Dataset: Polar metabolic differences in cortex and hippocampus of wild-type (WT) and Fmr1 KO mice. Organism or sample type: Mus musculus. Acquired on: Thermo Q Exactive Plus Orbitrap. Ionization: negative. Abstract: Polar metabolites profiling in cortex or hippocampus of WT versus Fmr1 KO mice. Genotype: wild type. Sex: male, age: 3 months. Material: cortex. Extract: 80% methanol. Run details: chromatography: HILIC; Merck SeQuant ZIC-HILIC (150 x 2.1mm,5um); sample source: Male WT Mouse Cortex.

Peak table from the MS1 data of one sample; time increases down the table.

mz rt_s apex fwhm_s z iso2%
143.107 12 2.6e5 6 - -
133.059 14 3.9e4 10 - -
91.029 15 2.7e5 9 - -
120.056 15 1.9e5 15 - -
156.056 15 3.4e4 7 - -
121.028 18 2.7e5 16 - -
196.902 18 4.1e4 31 - -
156.066 18 3.2e4 31 - -
128.034 23 1.6e5 25 - -
120.056 24 3.3e5 12 - -
131.035 24 2.8e5 7 - -
148.051 24 2.5e5 18 - -
118.040 24 2.5e5 12 - -
157.051 24 2.4e5 15 - -
136.051 24 2.2e5 6 - -
92.024 24 2.1e5 12 - -
82.040 24 1.7e5 7 - -
123.055 24 1.7e5 12 - -
147.067 24 1.6e5 13 - -
124.050 24 1.4e5 7 - -
175.062 24 1.3e5 15 - -
95.024 24 9.4e4 6 - -
86.023 24 8.1e4 15 - -
125.034 24 7.9e4 9 - -
173.046 24 7.6e4 16 - -
99.019 24 7.4e4 15 - -
114.018 24 6.9e4 13 - -
216.089 24 6.9e4 6 - -
190.073 24 6.3e4 15 - -
225.089 24 5.6e4 4 - -
158.071 24 5.4e4 6 - -
174.078 24 5.3e4 6 - -
135.030 24 5.3e4 12 - -
120.019 24 5.1e4 6 - -
150.030 24 5.0e4 13 - -
138.030 24 4.2e4 7 - -
98.035 24 3.8e4 6 - -
147.030 24 3.6e4 9 - -
169.051 24 3.3e4 6 - -
105.045 25 2.4e5 15 - -
133.051 25 2.0e5 13 - -
159.067 25 1.8e5 15 - -
107.043 25 1.8e5 13 - -
149.046 25 8.6e4 15 - -
138.066 25 8.3e4 7 - -
108.055 25 7.6e4 7 - -
213.089 25 6.9e4 16 - -
184.062 25 5.9e4 15 - -
135.055 25 5.9e4 16 - -
202.073 25 5.8e4 6 - -
165.077 25 5.7e4 16 - -
200.093 25 5.3e4 6 - -
135.067 25 5.2e4 6 - -
158.046 25 5.1e4 13 - -
212.094 25 4.8e4 6 - -
123.019 25 4.6e4 25 - -
174.066 25 4.4e4 6 - -
201.077 25 4.3e4 7 - -
162.078 25 4.2e4 4 - -
164.082 25 3.9e4 7 - -
139.050 25 3.7e4 16 - -
200.057 25 3.7e4 6 - -
127.050 25 3.2e4 13 - -
188.093 25 3.2e4 15 - -
112.984 28 1.1e5 249 - -
163.062 30 2.0e5 15 - -
110.035 30 1.2e5 15 - -
134.071 30 6.8e4 16 - -
228.089 30 4.2e4 3 - -
179.056 30 4.0e4 6 - -
191.057 30 3.4e4 15 - -
230.104 30 3.3e4 4 - -
143.107 31 3.1e5 12 - -
131.035 31 2.5e5 7 - -
166.061 31 4.2e4 7 - -
137.939 36 3.2e4 56 - -
150.066 42 1.4e5 12 - -
120.056 43 2.7e5 26 - -
171.067 43 2.2e5 26 - -
131.035 43 2.2e5 6 - -
186.078 43 1.4e5 26 - -
162.066 43 1.2e5 26 - -
198.078 43 1.0e5 28 - -
177.077 43 9.5e4 9 - -
189.077 43 8.2e4 26 - -
172.062 43 8.0e4 9 - -
187.062 43 6.4e4 9 - -
210.078 43 6.3e4 9 - -
173.046 43 6.1e4 10 - -
202.073 43 6.0e4 28 - -
213.089 43 5.5e4 10 - -
184.062 43 5.4e4 26 - -
119.060 43 5.3e4 10 - -
200.094 43 5.2e4 12 - -
156.056 43 4.6e4 25 - -
212.094 43 4.5e4 28 - -
174.066 43 4.5e4 15 - -
142.040 43 3.9e4 4 - -
203.093 43 3.9e4 7 - -
196.062 43 3.7e4 7 - -
191.057 43 3.7e4 23 - -
159.030 43 3.5e4 7 - -
160.062 43 3.4e4 25 - -
115.029 43 3.3e4 4 - -
113.034 43 3.2e4 28 - -
147.030 43 3.1e4 7 - -
169.051 43 3.1e4 9 - -
143.107 44 2.8e5 6 - -
121.028 46 2.5e5 20 1 -
173.957 46 3.4e4 45 - -
91.029 52 3.2e5 9 - -
116.927 52 1.8e5 6 - -
131.035 53 2.7e5 20 - -
92.024 53 1.9e5 13 - -
136.051 53 1.7e5 26 - -
123.055 53 1.6e5 28 - -
122.035 53 1.5e5 25 - -
147.067 53 1.3e5 22 - -
144.056 53 1.3e5 20 - -
149.046 53 9.2e4 16 - -
114.018 53 9.1e4 26 - -
146.035 53 7.5e4 16 - -
108.055 53 7.3e4 25 - -
133.040 53 7.3e4 16 - -
96.055 53 7.1e4 45 - -
116.024 53 6.6e4 15 - -
225.089 53 5.3e4 10 - -
190.073 53 5.2e4 25 - -
158.046 53 5.0e4 16 - -
164.046 53 4.7e4 26 - -
152.046 53 4.4e4 15 - -
228.089 53 4.1e4 10 - -
200.057 53 3.9e4 9 - -
138.030 53 3.9e4 23 - -
94.003 53 3.8e4 6 - -
193.072 53 3.8e4 13 - -
159.030 53 3.5e4 9 - -
120.019 53 3.5e4 10 - -
151.062 53 3.4e4 6 - -
188.057 53 3.4e4 18 - -
230.105 53 3.4e4 4 - -
255.100 56 3.1e4 9 - -
91.029 58 2.8e5 6 1 -
98.023 59 7.8e4 35 - -
91.029 62 2.5e5 6 - -
161.082 62 6.0e4 19 - -
88.039 63 2.0e5 44 - -
129.091 63 1.8e5 38 1 -
174.066 63 4.1e4 10 - -
103.058 63 3.1e4 7 - -
100.984 66 3.3e4 79 - -
121.028 69 2.4e5 9 - -
144.110 69 3.5e4 85 - -
173.117 69 3.0e4 77 - -
148.051 71 2.8e5 4 - -
131.035 71 2.6e5 13 - -
202.073 71 6.7e4 12 - -
183.067 71 6.5e4 12 - -
216.089 71 5.9e4 12 - -
212.094 71 5.7e4 12 - -
156.056 71 5.5e4 12 - -
214.073 71 5.4e4 4 - -
174.078 71 5.3e4 10 - -
150.030 71 5.3e4 12 - -
184.062 71 5.1e4 10 - -
120.019 71 5.1e4 12 - -
110.024 71 4.3e4 13 - -
178.061 71 3.8e4 10 - -
191.057 71 3.8e4 12 - -
188.057 71 3.4e4 10 - -
82.028 75 3.2e5 30 - -
92.024 75 3.0e5 12 - -
82.040 75 2.0e5 23 - -
110.035 75 1.4e5 12 - -
138.066 75 1.2e5 12 - -
114.018 75 1.1e5 28 - -
96.055 75 1.0e5 10 - -
125.035 75 9.5e4 10 - -
86.023 75 9.5e4 25 - -
108.055 75 9.4e4 10 - -
146.035 75 7.9e4 12 - -
111.055 75 7.5e4 12 - -
200.094 75 6.9e4 12 - -
213.089 75 6.9e4 12 - -
158.046 75 6.4e4 12 - -
190.073 75 6.0e4 10 - -
116.024 75 6.0e4 12 - -
164.046 75 5.9e4 10 - -
166.061 75 5.9e4 10 - -
135.067 75 5.3e4 12 - -
100.039 75 5.2e4 13 - -
164.082 75 4.8e4 9 - -
160.062 75 4.7e4 10 - -
146.054 75 4.2e4 6 - -
127.050 75 4.2e4 12 - -
113.034 75 4.0e4 10 - -
176.082 75 3.9e4 10 - -
200.057 75 3.9e4 7 - -
148.062 75 3.8e4 10 - -
188.093 75 3.5e4 10 - -
143.107 77 2.7e5 16 - -
165.077 77 7.1e4 12 - -
114.935 80 3.5e4 15 - -
123.901 81 4.3e4 25 - -
162.958 81 3.5e4 42 - -
121.051 84 3.2e5 13 - -
136.051 84 2.5e5 12 - -
150.066 84 2.2e5 16 - -
123.055 84 2.0e5 26 - -
124.050 84 1.6e5 26 - -
81.044 84 1.6e5 25 - -
146.071 84 1.5e5 13 - -
778.516 84 1.1e5 10 1 -
833.521 84 1.1e5 10 - -
812.544 84 9.8e4 12 - -
187.062 84 9.7e4 7 - -
160.051 84 9.3e4 13 - -
133.040 84 8.6e4 13 - -
93.008 84 8.2e4 12 - -
99.019 84 7.9e4 31 - -
183.067 84 7.1e4 12 - -
98.396 84 7.0e4 6 - -
850.573 84 5.6e4 17 - -
184.062 84 5.2e4 10 - -
904.620 84 5.1e4 14 - -
721.504 84 4.7e4 9 - -
886.605 84 3.6e4 9 - -
820.527 84 3.1e4 7 - -
134.035 85 3.2e5 13 - -
105.045 85 3.1e5 13 - -
157.051 85 3.0e5 13 - -
883.536 85 3.0e5 10 1 -
118.040 85 2.9e5 13 - -
133.051 85 2.8e5 12 - -
760.515 85 2.7e5 12 1 64
159.067 85 2.6e5 12 - -
810.531 85 2.6e5 10 1 -
163.062 85 2.3e5 12 - -
747.519 85 2.1e5 14 1 -
186.078 85 2.1e5 13 - -
147.067 85 2.1e5 12 - -
175.062 85 1.9e5 12 - -
107.024 85 1.9e5 16 - -
838.563 85 1.8e5 14 1 19
144.056 85 1.6e5 13 - -
162.066 85 1.6e5 16 - -
198.078 85 1.4e5 13 - -
189.077 85 1.4e5 13 - -
92.727 85 1.4e5 10 - -
149.046 85 1.4e5 7 - -
172.062 85 1.3e5 12 - -
146.035 85 1.2e5 6 - -
177.077 85 1.1e5 16 - -
173.046 85 1.1e5 13 - -
95.024 85 1.0e5 10 - -
210.078 85 1.0e5 7 - -
213.089 85 9.9e4 6 - -
119.024 85 9.8e4 10 - -
832.515 85 9.4e4 10 - -
202.073 85 8.7e4 10 - -
804.531 85 8.6e4 17 1 -
161.082 85 8.2e4 10 - -
158.046 85 8.1e4 10 - -
116.024 85 8.0e4 14 - -
882.529 85 8.0e4 10 - -
119.060 85 7.9e4 12 - -
465.305 85 7.7e4 9 1 -
216.089 85 7.6e4 14 - -
165.077 85 7.5e4 9 - -
190.073 85 7.2e4 10 - -
201.077 85 7.1e4 12 - -
135.055 85 7.0e4 12 - -
158.071 85 6.9e4 6 - -
225.089 85 6.7e4 6 - -
92.839 85 6.5e4 10 - -
156.056 85 6.4e4 9 - -
191.093 85 6.2e4 6 - -
97.039 85 6.1e4 10 - -
415.753 85 6.0e4 9 2 -
237.089 85 5.7e4 4 - -
228.089 85 5.5e4 19 - -
860.594 85 5.5e4 9 - -
881.520 85 5.1e4 12 - -
807.499 85 4.8e4 9 - -
243.100 85 4.5e4 6 - -
230.104 85 4.5e4 6 - -
809.514 85 4.3e4 9 - -
878.499 85 4.3e4 6 - -
465.432 85 4.1e4 10 1 -
892.648 85 3.7e4 7 - -
98.508 85 3.6e4 9 - -
92.726 85 3.5e4 9 - -
814.560 85 3.3e4 6 - -
226.073 85 3.2e4 4 - -
392.761 86 1.4e5 10 2 -
394.271 86 1.2e5 12 - -
423.385 86 4.3e4 12 1 -
483.300 86 3.9e4 15 1 -
530.326 86 3.6e4 16 1 -
746.514 87 2.1e5 13 - -
546.321 87 1.7e5 13 - -
239.060 87 1.6e5 22 - -
379.753 87 1.5e5 8 2 -
862.611 87 1.3e5 22 1 -
560.336 87 1.1e5 13 - -
395.247 87 1.0e5 16 - -
879.610 87 1.0e5 22 - -
404.761 87 9.4e4 9 2 -
421.227 87 8.4e4 13 - -
722.514 87 8.3e4 12 1 -
418.777 87 8.2e4 10 1 -
439.274 87 6.2e4 22 1 -
738.508 87 5.8e4 14 - -
163.076 87 5.1e4 10 - -
589.366 87 3.4e4 8 2 -
362.714 87 3.1e4 12 - -
255.222 87 3.0e4 9 - -
564.537 87 2.2e5 10 1 8
313.079 87 6.0e4 16 - -
691.407 87 5.5e4 15 2 -
165.040 88 2.5e5 17 - -
774.545 88 1.4e5 17 1 24
842.557 88 1.2e5 10 1 -
866.556 88 6.2e4 12 1 -
772.529 88 5.4e4 12 1 -
425.258 88 5.4e4 23 - -
285.222 88 4.5e4 12 - -
373.181 88 3.6e4 12 - -
127.075 88 3.6e4 9 - -
393.769 89 2.5e5 13 1 -
340.203 89 1.3e5 27 1 -
562.521 89 1.1e5 9 1 -
419.279 89 4.9e4 10 2 -
518.289 89 4.3e4 17 - -
766.542 90 3.3e5 17 1 15
223.028 90 1.6e5 26 - -
311.296 90 8.6e4 22 - -
690.905 90 7.6e4 10 1 -
870.587 90 7.6e4 12 1 -
846.588 90 6.3e4 7 - -
749.532 90 4.9e4 10 - -
816.577 90 4.0e4 10 - -
149.009 90 3.8e4 12 - -
166.040 90 3.1e4 6 - -
407.257 90 3.8e4 23 - -
338.209 90 3.2e4 22 - -
497.242 90 3.2e4 20 2 -
561.340 90 3.1e4 14 - -
770.925 91 2.9e5 12 2 -
792.542 91 1.3e5 13 1 -
85.772 91 9.2e4 7 - -
802.440 91 7.2e4 10 2 -
225.089 91 6.3e4 6 - -
283.251 91 5.3e4 18 - -
547.324 91 4.5e4 19 - -
239.105 91 4.5e4 4 - -
203.093 91 4.1e4 6 - -
849.608 91 3.9e4 7 - -
818.557 91 3.5e4 10 - -
726.546 91 3.3e4 6 - -
823.587 91 3.2e4 7 - -
419.257 91 4.9e4 35 - -
502.295 91 4.1e4 20 - -
468.239 91 3.4e4 14 2 -
673.482 93 1.2e5 26 - -
750.547 93 1.0e5 17 - -
291.200 93 8.8e4 17 - -
608.321 93 8.6e4 29 1 -
716.523 93 7.5e4 19 - -
748.930 93 7.5e4 9 - -
85.827 93 6.9e4 12 - -
742.540 93 6.1e4 16 - -
699.498 93 5.7e4 29 - -
78.958 93 4.0e4 7 - -
85.883 93 3.8e4 7 - -
321.220 93 7.6e4 7 - -
647.466 93 4.7e4 30 - -
101.942 94 2.8e5 9 - -
101.998 94 2.6e5 7 - -
890.640 94 2.1e5 20 1 -
785.949 94 1.6e5 13 2 -
952.498 94 1.5e5 12 2 -
482.756 94 8.2e4 19 - -
937.981 94 7.3e4 9 - -
323.190 94 2.0e5 20 - -
362.237 94 1.1e5 18 - -
397.226 94 6.8e4 20 - -
327.191 94 3.9e4 22 - -
878.605 96 2.0e5 22 - -
906.636 96 1.3e5 22 1 -
298.157 96 1.3e5 17 - -
103.500 96 1.1e5 6 - -
757.918 96 7.4e4 10 - -
280.167 96 6.9e4 13 - -
700.529 96 5.7e4 16 - -
321.174 96 4.6e4 17 - -
528.310 96 3.8e4 30 - -
309.154 96 3.5e4 14 - -
455.268 96 3.1e4 26 - -
269.249 96 2.4e5 27 - -
